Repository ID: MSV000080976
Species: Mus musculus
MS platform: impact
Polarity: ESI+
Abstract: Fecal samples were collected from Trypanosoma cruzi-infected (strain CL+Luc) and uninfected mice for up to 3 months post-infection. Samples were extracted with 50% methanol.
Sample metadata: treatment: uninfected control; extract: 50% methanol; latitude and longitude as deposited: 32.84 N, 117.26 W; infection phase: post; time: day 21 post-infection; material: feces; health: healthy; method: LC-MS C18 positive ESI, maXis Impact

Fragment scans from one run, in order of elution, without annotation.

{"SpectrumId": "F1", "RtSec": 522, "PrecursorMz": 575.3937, "mz_values": [447.293, 117.096, 389.254, 175.137, 331.211, 505.333, 573.426, 448.296, 563.378, 360.213, 371.248, 523.305, 115.080, 390.249, 573.364, 313.199, 418.258, 99.085, 133.095, 349.180, 329.200, 351.221], "intensity_values": [100, 90, 62, 61, 51, 44, 37, 36, 34, 31, 29, 27, 27, 26, 26, 25, 24, 22, 22, 22, 20, 20]}

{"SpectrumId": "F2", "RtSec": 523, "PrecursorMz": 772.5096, "mz_values": [772.508, 117.096, 175.137, 447.294, 389.253, 709.438, 186.129, 157.109, 233.180, 593.358, 767.475, 99.085, 103.044, 505.339, 115.079, 157.127, 419.227, 651.389, 563.377, 477.271, 361.186, 371.243], "intensity_values": [100, 10, 5, 4, 4, 4, 4, 3, 3, 3, 3, 2, 2, 2, 2, 2, 2, 2, 2, 2, 2, 2]}

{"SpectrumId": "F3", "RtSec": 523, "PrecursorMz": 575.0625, "mz_values": [117.096, 389.258, 505.332, 331.209, 447.286, 313.202, 175.137, 407.226, 448.297, 115.080, 563.367, 233.177, 87.050, 349.185, 133.093, 371.235, 506.335, 523.305, 157.112, 360.213, 564.366, 89.066], "intensity_values": [100, 91, 65, 63, 56, 54, 51, 48, 44, 40, 40, 33, 31, 30, 30, 28, 28, 27, 26, 25, 24, 23]}

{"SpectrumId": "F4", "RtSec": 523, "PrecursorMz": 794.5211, "mz_values": [794.521, 117.096, 175.137, 447.294, 233.178, 753.462, 157.127, 186.128, 389.254, 695.416, 563.380, 99.086, 157.110, 505.342, 637.376, 347.174, 87.050, 521.297, 331.211, 215.149, 579.339, 791.846], "intensity_values": [100, 8, 7, 5, 5, 5, 5, 5, 4, 4, 4, 4, 4, 3, 3, 2, 2, 2, 2, 2, 2, 2]}

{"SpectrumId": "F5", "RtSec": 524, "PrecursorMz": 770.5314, "mz_values": [117.096, 175.136, 389.256, 99.085, 233.179, 593.353, 767.479, 535.306, 186.130, 709.436, 157.126, 447.296, 651.389, 563.373, 108.091, 103.043, 419.230, 768.480, 505.339, 477.273, 313.200, 448.300], "intensity_values": [100, 77, 44, 43, 40, 38, 37, 37, 35, 34, 33, 33, 32, 28, 28, 28, 28, 24, 22, 21, 20, 20]}

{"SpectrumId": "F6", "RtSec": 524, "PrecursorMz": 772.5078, "mz_values": [772.509, 117.096, 175.137, 389.253, 767.484, 505.339, 99.087, 157.127, 447.294, 103.044, 186.128, 709.433, 115.080, 233.179, 651.395, 563.376, 535.311, 361.187, 593.351, 477.273, 419.228, 157.111], "intensity_values": [100, 8, 7, 5, 5, 4, 4, 4, 4, 3, 3, 3, 3, 3, 3, 3, 3, 3, 2, 2, 2, 2]}

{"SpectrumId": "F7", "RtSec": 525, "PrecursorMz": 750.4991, "mz_values": [750.494, 747.823, 748.156, 747.485, 175.137, 117.096, 157.107, 748.487, 157.127, 447.296, 389.256, 723.449, 491.283, 711.960, 607.371, 665.411, 549.332, 313.202, 233.179, 115.082, 505.334, 103.045], "intensity_values": [100, 13, 12, 10, 6, 6, 5, 5, 4, 4, 4, 3, 3, 3, 3, 3, 2, 2, 2, 2, 2, 2]}

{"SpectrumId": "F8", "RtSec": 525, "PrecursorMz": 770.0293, "mz_values": [117.096, 175.137, 233.178, 447.296, 157.127, 115.081, 389.254, 186.129, 767.482, 535.312, 593.346, 709.426, 766.523, 157.110, 419.228, 651.391, 767.021, 99.087, 205.110, 313.202, 477.265, 331.211], "intensity_values": [100, 84, 56, 56, 51, 48, 47, 45, 44, 42, 37, 35, 35, 34, 34, 33, 33, 31, 30, 30, 29, 27]}

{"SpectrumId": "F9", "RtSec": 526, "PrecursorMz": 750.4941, "mz_values": [750.495, 747.819, 747.483, 748.155, 117.096, 175.138, 748.485, 447.297, 665.414, 233.177, 607.364, 491.282, 389.250, 103.044, 549.325, 157.108, 433.242, 563.385, 87.050, 723.451, 215.149, 313.202], "intensity_values": [100, 12, 12, 10, 6, 5, 5, 4, 4, 3, 3, 3, 3, 3, 3, 2, 2, 2, 2, 2, 2, 2]}

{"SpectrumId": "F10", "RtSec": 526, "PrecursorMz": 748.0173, "mz_values": [745.180, 745.520, 744.846, 745.852, 175.136, 233.178, 117.096, 186.130, 746.177, 389.253, 549.326, 447.291, 157.129, 99.088, 607.369, 665.412, 103.044, 115.079, 491.285, 723.454, 688.119, 505.339], "intensity_values": [100, 79, 78, 40, 28, 20, 20, 16, 15, 14, 13, 13, 12, 11, 11, 10, 10, 9, 9, 8, 8, 8]}

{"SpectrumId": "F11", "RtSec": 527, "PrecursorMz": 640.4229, "mz_values": [640.421, 117.096, 389.256, 447.294, 175.135, 505.336, 637.401, 637.735, 563.380, 133.093, 637.698, 313.200, 331.212, 166.095, 585.391, 115.081, 177.119, 539.309, 233.179, 638.405, 448.302, 611.337], "intensity_values": [100, 14, 12, 10, 9, 8, 6, 6, 6, 6, 6, 5, 5, 4, 4, 4, 3, 3, 3, 3, 3, 3]}

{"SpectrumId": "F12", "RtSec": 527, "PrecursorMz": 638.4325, "mz_values": [447.294, 389.252, 117.097, 175.137, 505.337, 621.419, 115.081, 313.203, 563.371, 539.307, 99.086, 481.263, 233.178, 157.127, 177.117, 87.049, 597.357, 636.409, 331.212, 390.256, 455.273, 513.317], "intensity_values": [100, 89, 82, 79, 71, 58, 50, 43, 42, 42, 40, 40, 39, 38, 37, 35, 34, 34, 31, 30, 29, 29]}

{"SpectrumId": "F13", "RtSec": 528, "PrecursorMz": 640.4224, "mz_values": [640.420, 389.253, 447.295, 117.097, 505.333, 175.137, 177.116, 637.425, 133.091, 313.204, 331.209, 563.382, 484.298, 115.082, 597.343, 539.299, 638.182, 637.680, 621.419, 157.128, 233.180, 513.317], "intensity_values": [100, 14, 13, 11, 8, 8, 7, 7, 6, 6, 6, 6, 6, 6, 5, 5, 5, 5, 5, 5, 5, 5]}

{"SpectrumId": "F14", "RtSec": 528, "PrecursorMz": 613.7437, "mz_values": [610.734, 611.070, 611.404, 611.739, 117.096, 389.251, 447.293, 612.073, 175.136, 610.385, 505.334, 447.261, 581.319, 133.090, 313.199, 371.243, 407.188, 99.088, 563.375, 331.208, 437.234, 495.288], "intensity_values": [100, 94, 57, 19, 13, 12, 11, 9, 7, 6, 6, 6, 5, 4, 4, 4, 4, 4, 4, 3, 3, 3]}

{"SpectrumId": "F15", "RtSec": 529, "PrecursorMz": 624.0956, "mz_values": [622.031, 117.096, 389.254, 447.295, 175.137, 133.090, 437.238, 505.340, 331.212, 563.377, 313.202, 553.321, 99.086, 144.083, 611.364, 233.182, 495.282, 621.414, 520.322, 157.130, 89.066, 87.050], "intensity_values": [100, 43, 39, 23, 23, 19, 18, 18, 16, 16, 16, 15, 15, 14, 14, 14, 13, 13, 11, 10, 10, 10]}

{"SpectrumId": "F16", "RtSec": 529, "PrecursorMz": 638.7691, "mz_values": [117.097, 447.291, 175.137, 389.253, 89.066, 331.215, 133.091, 539.309, 505.336, 481.266, 563.378, 115.080, 635.738, 506.345, 635.413, 455.779, 87.049, 597.350, 313.203, 177.116, 455.276, 166.098], "intensity_values": [100, 84, 79, 71, 53, 47, 46, 44, 44, 40, 40, 37, 37, 35, 32, 30, 29, 29, 29, 29, 28, 28]}

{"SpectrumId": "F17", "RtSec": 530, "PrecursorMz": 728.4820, "mz_values": [728.482, 175.137, 117.096, 447.258, 505.333, 233.179, 157.128, 505.300, 447.297, 389.254, 99.087, 331.212, 87.050, 117.058, 563.344, 563.382, 621.383, 699.470, 703.458, 679.421, 699.982, 704.121], "intensity_values": [100, 6, 6, 5, 4, 3, 3, 3, 3, 3, 3, 2, 2, 2, 2, 2, 2, 2, 2, 2, 2, 2]}

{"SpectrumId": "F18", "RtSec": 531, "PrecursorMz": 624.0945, "mz_values": [622.029, 389.253, 447.295, 505.336, 175.137, 563.375, 117.096, 611.363, 331.213, 89.066, 553.323, 233.182, 133.092, 621.416, 495.279, 620.736, 157.128, 437.242, 371.243, 144.080, 621.074, 115.081], "intensity_values": [100, 37, 34, 29, 22, 21, 19, 18, 18, 15, 15, 14, 13, 13, 12, 12, 11, 11, 10, 10, 10, 9]}

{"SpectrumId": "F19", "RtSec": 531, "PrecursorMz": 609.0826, "mz_values": [117.096, 447.294, 389.253, 175.137, 393.211, 563.378, 505.334, 606.059, 313.199, 331.210, 448.299, 115.082, 133.092, 371.237, 606.396, 144.083, 527.332, 233.176, 469.291, 166.096, 564.378, 87.049], "intensity_values": [100, 74, 68, 67, 52, 52, 51, 39, 37, 35, 32, 27, 26, 25, 25, 25, 25, 24, 23, 22, 22, 20]}

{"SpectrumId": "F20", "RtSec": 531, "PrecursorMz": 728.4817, "mz_values": [728.482, 175.137, 117.096, 157.108, 186.129, 563.346, 447.296, 389.255, 447.259, 115.080, 389.215, 233.178, 679.433, 99.085, 313.199, 505.336, 331.211, 87.050, 703.795, 699.987, 505.297, 621.387], "intensity_values": [100, 6, 6, 5, 4, 4, 4, 3, 3, 3, 3, 3, 3, 3, 3, 3, 3, 3, 3, 3, 2, 2]}

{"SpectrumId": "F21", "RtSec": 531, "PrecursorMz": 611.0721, "mz_values": [611.071, 117.096, 447.295, 389.254, 505.336, 175.138, 133.091, 331.212, 563.376, 498.314, 393.211, 177.117, 411.253, 609.037, 609.363, 144.081, 469.293, 313.202, 509.291, 567.338, 564.380, 233.177], "intensity_values": [100, 15, 11, 11, 10, 7, 7, 7, 7, 6, 5, 5, 5, 5, 5, 4, 4, 4, 4, 4, 4, 4]}

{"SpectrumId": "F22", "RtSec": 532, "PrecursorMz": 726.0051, "mz_values": [117.095, 722.488, 175.137, 157.128, 447.296, 722.997, 389.256, 233.176, 505.334, 447.262, 389.219, 99.085, 699.477, 679.432, 117.060, 186.128, 115.081, 108.090, 563.341, 699.987, 621.379, 704.135], "intensity_values": [100, 64, 55, 45, 39, 38, 36, 35, 34, 33, 31, 31, 30, 29, 27, 27, 27, 27, 24, 19, 19, 18]}

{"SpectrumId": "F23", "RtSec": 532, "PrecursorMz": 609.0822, "mz_values": [447.295, 389.252, 505.338, 117.095, 175.136, 393.214, 133.092, 115.081, 605.726, 563.376, 87.049, 509.294, 440.269, 157.127, 606.061, 331.212, 567.335, 99.088, 498.311, 89.065, 313.204, 585.377], "intensity_values": [100, 85, 83, 83, 53, 50, 47, 46, 45, 44, 41, 41, 39, 38, 38, 36, 33, 32, 32, 31, 29, 28]}

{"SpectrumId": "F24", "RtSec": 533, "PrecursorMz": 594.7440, "mz_values": [389.254, 447.296, 505.332, 175.138, 117.096, 523.310, 581.349, 313.200, 331.208, 349.191, 371.242, 592.379, 563.382, 476.300, 133.089, 99.085, 157.127, 429.288, 89.066, 592.131, 87.049, 195.119], "intensity_values": [100, 69, 58, 57, 54, 39, 36, 32, 31, 30, 28, 24, 24, 23, 23, 22, 22, 21, 21, 18, 17, 15]}

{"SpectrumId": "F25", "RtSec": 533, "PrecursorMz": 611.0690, "mz_values": [611.069, 447.292, 389.253, 505.334, 175.138, 313.206, 440.271, 117.098, 563.377, 393.210, 609.033, 371.243, 469.288, 609.360, 144.081, 498.315, 509.295, 567.344, 133.089, 411.250, 87.050, 115.081], "intensity_values": [100, 15, 15, 10, 9, 8, 8, 7, 7, 7, 6, 6, 6, 6, 5, 5, 5, 5, 5, 5, 5, 4]}

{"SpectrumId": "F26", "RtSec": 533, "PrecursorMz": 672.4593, "mz_values": [670.457, 669.445, 669.953, 117.096, 175.139, 669.770, 133.090, 669.100, 177.120, 670.102, 115.081, 614.751, 389.254, 99.086, 505.335, 233.179, 89.065, 157.128, 507.313, 615.085, 670.720, 447.290], "intensity_values": [100, 43, 17, 12, 11, 10, 9, 9, 9, 7, 7, 7, 6, 6, 6, 6, 6, 5, 5, 5, 4, 4]}

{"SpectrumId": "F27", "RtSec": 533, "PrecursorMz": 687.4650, "mz_values": [117.096, 629.755, 447.295, 133.092, 175.138, 99.086, 629.427, 177.117, 505.330, 313.202, 389.251, 621.418, 115.080, 233.178, 685.411, 157.128, 331.214, 630.089, 81.037, 684.112, 521.331, 630.428], "intensity_values": [100, 69, 60, 56, 54, 51, 46, 40, 36, 32, 31, 31, 31, 28, 28, 26, 25, 23, 23, 22, 21, 21]}

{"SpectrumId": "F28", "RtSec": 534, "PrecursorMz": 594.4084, "mz_values": [447.294, 117.096, 563.378, 523.311, 505.330, 389.252, 175.138, 331.210, 591.380, 390.258, 591.047, 349.186, 581.351, 371.245, 592.394, 115.081, 465.262, 99.088, 133.092, 591.719, 592.132, 447.777], "intensity_values": [100, 74, 65, 64, 62, 60, 53, 40, 39, 38, 36, 36, 36, 35, 32, 31, 30, 29, 29, 28, 27, 26]}

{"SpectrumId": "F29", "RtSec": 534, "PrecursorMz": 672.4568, "mz_values": [670.458, 669.446, 669.099, 669.953, 133.089, 175.137, 117.097, 669.772, 89.066, 670.707, 389.252, 177.118, 447.298, 157.127, 505.337, 115.079, 233.180, 615.082, 99.086, 333.189, 614.747, 108.090], "intensity_values": [100, 47, 22, 21, 13, 13, 10, 8, 7, 7, 6, 6, 6, 6, 5, 5, 5, 5, 5, 5, 4, 4]}

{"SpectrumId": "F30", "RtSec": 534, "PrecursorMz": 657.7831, "mz_values": [117.096, 133.091, 175.137, 115.080, 177.117, 655.089, 447.294, 389.254, 563.381, 654.417, 654.751, 157.127, 505.333, 600.407, 87.052, 89.065, 653.406, 377.217, 432.267, 99.086, 173.103, 651.432], "intensity_values": [100, 89, 72, 63, 51, 49, 47, 45, 45, 42, 39, 38, 36, 35, 34, 34, 34, 33, 30, 29, 29, 29]}

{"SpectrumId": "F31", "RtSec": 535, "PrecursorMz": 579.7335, "mz_values": [389.252, 175.138, 447.295, 299.142, 117.097, 505.342, 331.210, 479.286, 115.081, 313.203, 563.380, 133.091, 537.331, 87.051, 512.323, 421.248, 387.245, 186.128, 454.284, 576.373, 157.128, 305.159], "intensity_values": [100, 84, 78, 77, 73, 64, 61, 54, 54, 49, 39, 39, 33, 32, 30, 29, 27, 25, 25, 25, 23, 22]}

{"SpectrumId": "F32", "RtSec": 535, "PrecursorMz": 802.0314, "mz_values": [802.030, 117.096, 175.137, 233.178, 389.252, 186.128, 447.295, 651.389, 709.440, 99.087, 767.481, 505.336, 115.081, 593.349, 157.126, 800.509, 563.381, 157.108, 215.147, 768.482, 535.311, 477.267], "intensity_values": [100, 7, 6, 5, 5, 5, 4, 4, 3, 3, 3, 3, 3, 3, 3, 3, 3, 3, 3, 3, 2, 2]}

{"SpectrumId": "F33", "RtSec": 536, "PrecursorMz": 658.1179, "mz_values": [117.096, 133.090, 175.137, 447.290, 389.252, 505.332, 177.118, 654.764, 233.184, 655.096, 655.430, 115.081, 99.088, 87.050, 331.211, 157.126, 438.291, 89.065, 491.290, 623.398, 463.289, 563.376], "intensity_values": [100, 47, 46, 43, 38, 37, 36, 34, 33, 32, 32, 32, 30, 29, 26, 21, 20, 19, 19, 18, 18, 18]}

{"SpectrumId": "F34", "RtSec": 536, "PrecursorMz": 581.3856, "mz_values": [299.142, 581.381, 389.252, 300.147, 117.095, 175.138, 447.300, 563.379, 87.049, 305.161, 512.835, 271.152], "intensity_values": [100, 50, 8, 8, 7, 4, 4, 3, 3, 3, 3, 3]}

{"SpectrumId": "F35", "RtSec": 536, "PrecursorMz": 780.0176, "mz_values": [780.018, 175.139, 117.096, 505.337, 491.284, 447.294, 99.086, 665.412, 233.179, 157.109, 389.255, 723.455, 621.417, 157.125, 103.045, 563.377, 115.080, 433.241, 549.332, 87.051, 375.202, 607.373], "intensity_values": [100, 10, 10, 5, 5, 5, 5, 4, 4, 4, 4, 4, 4, 3, 3, 3, 3, 3, 3, 3, 3, 3]}

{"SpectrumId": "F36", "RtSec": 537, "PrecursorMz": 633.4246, "mz_values": [630.418, 630.081, 630.754, 631.090, 117.096, 332.108, 447.296, 389.249, 331.106, 631.411, 175.136, 133.091, 621.422, 505.322, 103.046, 157.127, 115.081, 313.201, 447.255, 87.051, 563.353, 611.413], "intensity_values": [100, 69, 55, 32, 28, 14, 14, 13, 12, 12, 11, 11, 9, 8, 8, 8, 7, 7, 7, 6, 6, 6]}

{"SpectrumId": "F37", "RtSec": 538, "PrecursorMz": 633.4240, "mz_values": [630.417, 630.084, 630.750, 631.083, 631.416, 117.096, 447.291, 389.251, 175.136, 505.331, 133.092, 157.127, 621.418, 563.374, 99.086, 331.105, 103.044, 371.243, 407.192, 233.181, 331.212, 313.200], "intensity_values": [100, 60, 57, 31, 12, 11, 9, 9, 8, 8, 7, 7, 6, 6, 5, 5, 5, 5, 4, 4, 4, 4]}

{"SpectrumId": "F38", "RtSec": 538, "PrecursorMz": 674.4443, "mz_values": [674.443, 117.096, 175.137, 447.296, 389.251, 670.960, 505.337, 99.086, 672.747, 672.417, 115.081, 671.462, 313.203, 563.375, 506.319, 331.212, 133.090, 641.376, 157.126, 593.376, 87.049, 583.332], "intensity_values": [100, 23, 20, 20, 20, 16, 15, 14, 12, 11, 11, 11, 10, 10, 10, 9, 9, 9, 9, 9, 8, 8]}

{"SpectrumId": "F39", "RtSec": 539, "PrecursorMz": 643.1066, "mz_values": [117.096, 447.295, 389.253, 505.336, 133.091, 621.418, 175.138, 553.326, 87.051, 563.377, 437.237, 331.214, 99.085, 549.355, 640.422, 233.178, 115.080, 89.066, 611.359, 177.117, 157.128, 375.231], "intensity_values": [100, 74, 74, 66, 56, 41, 41, 38, 36, 35, 33, 33, 32, 32, 31, 31, 31, 30, 30, 29, 28, 27]}

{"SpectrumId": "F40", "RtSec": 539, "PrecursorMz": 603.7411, "mz_values": [601.064, 600.731, 389.253, 117.096, 601.409, 313.205, 447.299, 505.334, 175.138, 551.302, 490.305, 563.378, 103.043, 331.211, 429.282, 99.085, 319.138, 87.050, 371.246, 233.184, 493.262, 601.736], "intensity_values": [100, 74, 72, 64, 53, 47, 41, 28, 28, 25, 25, 24, 23, 23, 22, 20, 20, 19, 19, 19, 19, 19]}

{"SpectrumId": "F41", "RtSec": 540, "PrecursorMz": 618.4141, "mz_values": [615.405, 615.741, 616.076, 616.409, 117.096, 175.137, 389.254, 447.290, 505.337, 616.740, 615.061, 87.049, 133.092, 479.247, 563.379, 157.127, 89.065, 115.079, 570.853, 363.167, 421.211, 595.328], "intensity_values": [100, 87, 55, 23, 14, 10, 10, 8, 8, 8, 7, 5, 5, 5, 5, 4, 4, 4, 4, 4, 4, 4]}

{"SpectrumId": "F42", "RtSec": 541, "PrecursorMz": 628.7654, "mz_values": [117.096, 447.293, 175.137, 331.106, 625.385, 133.090, 505.335, 389.253, 89.066, 313.201, 393.210, 331.214, 563.373, 491.321, 625.748, 371.246, 355.071, 621.418, 567.338, 99.085, 177.116, 233.180], "intensity_values": [100, 92, 72, 72, 65, 60, 57, 56, 52, 51, 45, 44, 42, 42, 39, 37, 36, 35, 34, 34, 33, 31]}

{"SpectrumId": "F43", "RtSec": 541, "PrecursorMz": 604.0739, "mz_values": [601.067, 600.729, 601.401, 447.294, 389.252, 601.732, 117.095, 175.139, 313.199, 505.330, 319.139, 490.298, 157.126, 87.050, 601.161, 177.117, 493.261, 103.046, 331.214, 133.090, 563.372, 602.059], "intensity_values": [100, 72, 59, 29, 26, 24, 23, 21, 17, 16, 15, 14, 13, 13, 13, 12, 11, 11, 11, 10, 10, 10]}

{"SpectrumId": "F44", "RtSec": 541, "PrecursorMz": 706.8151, "mz_values": [175.137, 133.091, 117.096, 703.793, 670.456, 157.127, 99.086, 89.066, 177.117, 670.960, 703.454, 115.080, 447.282, 703.119, 505.329, 681.434, 648.771, 563.366, 637.418, 671.459, 305.160, 393.209], "intensity_values": [100, 99, 98, 70, 64, 61, 57, 57, 54, 50, 48, 46, 40, 39, 37, 37, 35, 34, 32, 32, 31, 31]}

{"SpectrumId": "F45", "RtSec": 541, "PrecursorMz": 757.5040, "mz_values": [757.504, 117.097, 175.136, 447.293, 505.330, 737.473, 157.128, 233.179, 563.375, 621.402, 186.128, 389.251, 99.085, 313.202, 331.213, 711.960, 563.347, 389.221, 679.440, 728.498, 754.502, 738.474], "intensity_values": [100, 10, 8, 7, 5, 5, 4, 4, 4, 4, 4, 4, 4, 3, 3, 3, 3, 3, 3, 2, 2, 2]}

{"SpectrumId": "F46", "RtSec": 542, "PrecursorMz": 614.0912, "mz_values": [611.390, 611.893, 175.137, 389.254, 355.075, 447.291, 117.097, 505.334, 331.211, 133.091, 612.397, 115.081, 563.378, 356.073, 313.201, 157.128, 581.351, 233.177, 285.013, 177.119, 429.284, 593.390], "intensity_values": [100, 66, 54, 52, 51, 50, 46, 42, 38, 29, 28, 27, 27, 21, 21, 21, 20, 20, 20, 19, 19, 19]}

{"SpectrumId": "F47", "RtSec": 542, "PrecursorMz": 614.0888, "mz_values": [611.389, 611.894, 117.096, 447.294, 389.252, 175.137, 505.334, 355.073, 448.300, 133.090, 563.376, 89.066, 581.358, 233.178, 407.230, 313.205, 349.187, 115.082, 612.385, 465.268, 87.049, 611.071], "intensity_values": [100, 83, 71, 68, 59, 55, 37, 32, 32, 31, 31, 29, 29, 29, 27, 27, 26, 25, 25, 23, 21, 21]}

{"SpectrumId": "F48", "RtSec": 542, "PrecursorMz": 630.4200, "mz_values": [630.416, 355.074, 223.067, 299.066, 285.013, 356.074, 447.297, 117.097, 225.046, 371.103, 359.031, 505.336, 357.070, 281.054, 389.255, 563.377, 429.089, 621.417, 331.109, 360.032, 133.090, 625.378], "intensity_values": [100, 65, 35, 29, 20, 17, 16, 16, 15, 14, 14, 13, 13, 12, 11, 9, 8, 7, 7, 7, 7, 7]}

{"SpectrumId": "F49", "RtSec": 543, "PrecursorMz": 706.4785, "mz_values": [117.096, 133.090, 175.136, 115.081, 177.117, 703.460, 649.105, 99.085, 157.127, 703.790, 703.122, 391.233, 447.290, 89.068, 670.449, 233.181, 535.339, 505.338, 648.773, 704.134, 144.082, 440.269], "intensity_values": [100, 72, 62, 46, 38, 38, 37, 37, 35, 33, 31, 30, 30, 29, 28, 27, 23, 22, 21, 20, 19, 19]}

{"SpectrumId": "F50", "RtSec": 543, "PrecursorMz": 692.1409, "mz_values": [117.097, 175.138, 688.779, 133.091, 99.087, 233.179, 505.333, 688.445, 89.066, 115.082, 389.253, 447.292, 157.128, 177.119, 689.117, 87.050, 621.420, 563.381, 689.452, 435.255, 634.430, 349.184], "intensity_values": [100, 75, 61, 59, 52, 50, 49, 47, 47, 46, 46, 46, 43, 43, 41, 39, 37, 33, 32, 30, 30, 29]}

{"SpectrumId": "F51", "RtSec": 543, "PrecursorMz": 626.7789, "mz_values": [355.072, 223.067, 624.735, 299.066, 625.073, 285.011, 225.046, 356.074, 175.139, 359.032, 117.095, 371.102, 447.298, 563.381, 389.255, 393.210, 357.068, 300.066, 133.091, 281.055, 505.338, 233.180], "intensity_values": [100, 62, 56, 56, 54, 42, 34, 31, 28, 27, 24, 23, 22, 22, 21, 21, 19, 15, 14, 13, 13, 12]}

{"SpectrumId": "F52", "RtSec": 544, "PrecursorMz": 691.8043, "mz_values": [117.096, 688.781, 688.446, 175.138, 99.087, 157.127, 688.109, 133.091, 89.066, 689.115, 389.251, 505.335, 87.050, 115.080, 447.300, 177.116, 233.178, 681.437, 393.212, 563.375, 535.337, 371.237], "intensity_values": [100, 88, 83, 66, 64, 58, 55, 54, 54, 51, 49, 45, 44, 42, 40, 39, 39, 36, 35, 34, 33, 30]}

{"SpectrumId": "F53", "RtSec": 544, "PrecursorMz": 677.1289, "mz_values": [117.097, 674.108, 674.445, 133.090, 175.139, 99.086, 89.065, 233.178, 115.080, 609.380, 463.286, 461.291, 447.293, 674.777, 619.753, 349.186, 157.128, 593.382, 673.767, 421.241, 87.050, 619.412], "intensity_values": [100, 76, 69, 66, 64, 53, 49, 43, 36, 35, 32, 32, 31, 31, 29, 29, 27, 25, 25, 25, 24, 23]}

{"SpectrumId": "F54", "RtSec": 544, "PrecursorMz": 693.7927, "mz_values": [693.791, 117.096, 175.138, 447.294, 115.081, 99.086, 563.373, 157.128, 133.091, 233.178, 177.117, 505.332, 389.247, 679.462, 691.456, 89.066, 433.276, 634.094, 681.444, 549.357, 637.415, 692.083], "intensity_values": [100, 13, 11, 8, 8, 7, 7, 7, 6, 6, 6, 6, 6, 6, 5, 5, 5, 5, 5, 5, 4, 4]}

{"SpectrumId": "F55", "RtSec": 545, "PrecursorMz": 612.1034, "mz_values": [610.064, 610.399, 563.376, 117.095, 505.332, 447.293, 389.252, 175.137, 349.185, 133.091, 581.352, 465.270, 115.082, 523.312, 371.244, 157.129, 448.296, 476.802, 233.178, 331.213, 177.116, 144.083], "intensity_values": [100, 92, 90, 79, 72, 71, 65, 60, 46, 35, 35, 32, 31, 29, 28, 28, 26, 25, 25, 24, 24, 23]}

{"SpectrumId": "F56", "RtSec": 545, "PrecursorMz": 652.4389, "mz_values": [649.426, 649.763, 117.096, 650.095, 650.427, 505.333, 175.137, 447.297, 648.943, 133.091, 99.086, 389.250, 115.080, 563.362, 87.049, 630.417, 621.416, 649.187, 157.124, 447.262, 233.179, 649.091], "intensity_values": [100, 60, 52, 38, 35, 32, 31, 31, 30, 30, 29, 28, 26, 25, 25, 24, 21, 21, 20, 18, 18, 18]}

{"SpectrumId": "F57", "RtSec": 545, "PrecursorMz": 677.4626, "mz_values": [117.096, 133.091, 99.086, 175.138, 115.081, 447.293, 157.128, 87.050, 177.118, 233.179, 89.066, 419.261, 653.404, 563.372, 565.356, 505.333, 667.424, 674.449, 389.247, 527.336, 637.415, 595.365], "intensity_values": [100, 76, 72, 69, 47, 47, 46, 42, 41, 38, 36, 28, 26, 26, 25, 25, 25, 24, 24, 24, 24, 23]}

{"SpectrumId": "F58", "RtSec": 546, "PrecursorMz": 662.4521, "mz_values": [659.437, 659.764, 117.096, 133.092, 175.136, 157.126, 660.101, 659.701, 659.952, 419.258, 653.409, 87.050, 99.086, 447.291, 660.431, 551.338, 233.178, 505.333, 115.080, 89.066, 623.392, 637.411], "intensity_values": [100, 71, 64, 60, 55, 51, 50, 41, 35, 31, 31, 31, 30, 29, 29, 28, 26, 26, 26, 26, 24, 24]}

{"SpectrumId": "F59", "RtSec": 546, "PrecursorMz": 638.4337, "mz_values": [87.050, 447.296, 117.095, 175.137, 389.252, 133.089, 635.152, 115.081, 617.408, 636.151, 99.085, 233.178, 363.167, 635.414, 636.071, 177.117, 603.414, 563.384, 491.318, 505.342, 313.205, 438.289], "intensity_values": [100, 63, 63, 56, 46, 40, 38, 37, 35, 34, 32, 31, 30, 29, 28, 27, 27, 27, 27, 25, 25, 25]}

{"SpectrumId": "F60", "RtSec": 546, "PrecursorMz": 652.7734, "mz_values": [649.762, 649.429, 650.096, 117.096, 650.429, 389.253, 505.331, 175.138, 447.294, 563.377, 99.086, 621.406, 313.201, 650.770, 639.356, 407.195, 89.067, 115.079, 133.090, 157.128, 87.049, 177.119], "intensity_values": [100, 60, 56, 33, 32, 20, 17, 16, 15, 14, 12, 10, 10, 9, 9, 9, 8, 8, 8, 8, 7, 7]}
